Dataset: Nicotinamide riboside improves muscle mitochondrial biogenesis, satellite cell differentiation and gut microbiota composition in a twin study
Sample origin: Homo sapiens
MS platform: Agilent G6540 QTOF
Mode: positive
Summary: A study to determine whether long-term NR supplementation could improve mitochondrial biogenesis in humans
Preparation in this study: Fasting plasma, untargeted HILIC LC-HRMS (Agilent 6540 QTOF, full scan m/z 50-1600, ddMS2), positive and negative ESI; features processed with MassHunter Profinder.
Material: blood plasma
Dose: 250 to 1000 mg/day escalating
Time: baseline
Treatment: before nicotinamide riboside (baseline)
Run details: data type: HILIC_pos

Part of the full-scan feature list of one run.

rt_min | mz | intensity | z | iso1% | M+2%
6.03 | 175.107 | 3.4e3 | - | - | -
6.04 | 151.096 | 3.0e3 | - | - | -
6.09 | 134.081 | 6.8e3 | - | - | -
6.11 | 122.081 | 5.0e4 | 1 | 6 | -
6.11 | 76.039 | 7.7e3 | - | - | -
6.16 | 269.124 | 9.4e3 | 1 | 12 | -
6.25 | 166.053 | 3.6e3 | 1 | 18 | -
6.29 | 191.041 | 3.8e3 | - | - | -
6.30 | 229.119 | 3.8e3 | 1 | 11 | -
6.30 | 410.050 | 2.8e3 | - | - | -
6.30 | 365.105 | 2.8e3 | 1 | 22 | -
6.30 | 151.048 | 2.4e3 | - | - | -
6.31 | 147.077 | 6.3e5 | 1 | 6 | 1
6.31 | 130.050 | 1.6e5 | 1 | 6 | 1
6.31 | 169.058 | 2.5e4 | 1 | 7 | -
6.31 | 84.044 | 7.8e3 | 1 | 9 | -
6.31 | 185.032 | 5.3e3 | - | - | -
6.31 | 101.071 | 4.8e3 | - | - | -
6.31 | 315.127 | 3.0e3 | - | - | -
6.31 | 191.114 | 2.6e3 | - | - | -
6.31 | 477.163 | 2.3e3 | - | - | -
6.31 | 347.065 | 2.3e3 | - | - | -
6.33 | 478.037 | 2.2e3 | 1 | 33 | -
6.36 | 106.050 | 5.0e3 | - | - | -
6.37 | 122.081 | 2.0e4 | 1 | 7 | -
6.38 | 188.176 | 4.9e3 | - | - | -
6.38 | 190.119 | 2.5e3 | - | - | -
6.41 | 258.110 | 2.3e4 | - | - | -
6.42 | 133.061 | 3.1e4 | 1 | 7 | 1
6.42 | 479.070 | 3.8e3 | - | - | -
6.42 | 87.055 | 2.4e3 | - | - | -
6.43 | 315.080 | 1.7e4 | 1 | 15 | 3
6.45 | 293.098 | 1.4e5 | 1 | 10 | 2
6.45 | 346.010 | 1.3e4 | - | - | -
6.45 | 693.026 | 1.2e4 | 1 | 33 | 7
6.45 | 147.113 | 7.4e3 | - | - | -
6.45 | 1038.029 | 7.1e3 | 1 | 96 | 40
6.45 | 160.060 | 3.0e3 | - | - | -
6.45 | 691.021 | 2.9e3 | - | - | -
6.46 | 347.017 | 3.2e4 | 1 | 15 | -
6.46 | 1037.025 | 3.9e3 | - | - | -
6.47 | 692.020 | 9.2e3 | - | - | -
6.47 | 1061.017 | 2.2e3 | 1 | 40 | -
6.48 | 714.001 | 2.5e3 | - | - | -
6.49 | 170.093 | 8.2e4 | 1 | 7 | 1
6.49 | 124.087 | 6.6e3 | 1 | 13 | -
6.50 | 715.008 | 3.4e3 | - | - | -
6.51 | 368.999 | 4.0e3 | - | - | -
6.54 | 148.060 | 1.1e4 | - | - | -
6.55 | 176.103 | 1.2e5 | 1 | 6 | 1
6.55 | 159.076 | 2.6e4 | 1 | 7 | -
6.55 | 522.113 | 4.3e3 | - | - | -
6.55 | 198.085 | 2.7e3 | - | - | -
6.55 | 113.070 | 2.2e3 | - | - | -
6.56 | 219.098 | 2.8e3 | 1 | 15 | -
6.58 | 203.150 | 1.9e4 | 1 | 8 | -
6.73 | 217.082 | 7.4e3 | 1 | 11 | -
6.86 | 175.144 | 2.8e3 | - | - | -
6.96 | 189.160 | 7.1e3 | 1 | 11 | -
6.98 | 110.071 | 1.2e4 | 1 | 9 | -
6.99 | 156.077 | 2.1e5 | 1 | 7 | 1
6.99 | 178.059 | 4.3e3 | - | - | -
7.00 | 161.128 | 1.1e4 | - | - | -
7.03 | 189.135 | 8.2e3 | 1 | 7 | -
7.07 | 170.093 | 7.8e4 | 1 | 10 | -
7.15 | 175.119 | 1.5e5 | 1 | 7 | 1
7.15 | 197.101 | 3.1e3 | - | - | -
7.29 | 147.113 | 1.2e5 | 1 | 6 | -
7.29 | 130.086 | 1.9e4 | 1 | 9 | -
7.35 | 133.097 | 2.1e4 | 1 | 6 | -
7.35 | 116.071 | 7.0e3 | - | - | -
7.35 | 115.086 | 2.8e3 | - | - | -
7.47 | 276.119 | 2.4e3 | - | - | -
7.55 | 355.011 | 3.5e3 | - | - | -
7.60 | 151.035 | 7.3e3 | - | - | -
7.61 | 110.009 | 2.3e3 | - | - | -
7.68 | 349.018 | 7.9e3 | - | - | -
7.69 | 351.013 | 3.3e3 | 1 | 15 | 18
7.91 | 241.031 | 4.1e3 | - | - | -
7.95 | 293.098 | 1.3e4 | 1 | 14 | -
7.95 | 263.088 | 2.9e3 | - | - | -
8.02 | 923.012 | 3.0e3 | - | - | -
8.07 | 922.010 | 1.3e4 | - | - | -
8.14 | 214.918 | 4.3e3 | - | - | -
8.15 | 167.013 | 8.4e3 | - | - | -
8.15 | 125.986 | 7.6e3 | 1 | 6 | -
8.15 | 255.944 | 5.9e3 | 1 | 9 | -
8.15 | 318.876 | 2.3e3 | - | - | -
9.89 | 192.139 | 3.3e3 | - | - | -
10.63 | 391.284 | 7.3e3 | 1 | 30 | -
10.63 | 436.342 | 2.8e3 | 1 | 30 | -
10.63 | 383.399 | 2.4e3 | 1 | 39 | -
10.66 | 195.123 | 6.4e3 | 1 | 15 | -
10.68 | 708.510 | 2.3e3 | 1 | 47 | -
10.70 | 663.454 | 7.1e3 | 1 | 43 | 15
10.70 | 537.535 | 2.7e3 | 1 | 52 | -
10.72 | 565.566 | 2.3e3 | - | - | -
